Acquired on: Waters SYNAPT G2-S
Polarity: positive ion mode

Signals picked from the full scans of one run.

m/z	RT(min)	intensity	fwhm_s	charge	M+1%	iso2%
220.933	14.28	2.9e2	23	-	-	-
227.936	14.28	1.4e2	20	-	-	-
219.138	14.36	3.4e2	21	-	-	-
288.917	14.36	2.8e2	44	-	-	-
229.156	14.36	2.1e2	28	-	-	-
189.046	14.36	1.7e2	16	-	-	-
100.075	14.36	1.5e2	36	-	-	-
170.098	14.41	4.2e2	16	-	-	-
193.941	14.41	3.4e2	52	-	-	-
369.832	14.41	2.4e2	52	-	-	-
339.896	14.41	2.2e2	44	-	-	-
210.945	14.41	2.2e2	24	-	-	-
212.938	14.41	1.6e2	39	-	-	-
326.866	14.49	3.6e2	62	-	-	-
284.901	14.49	2.5e2	24	-	-	-
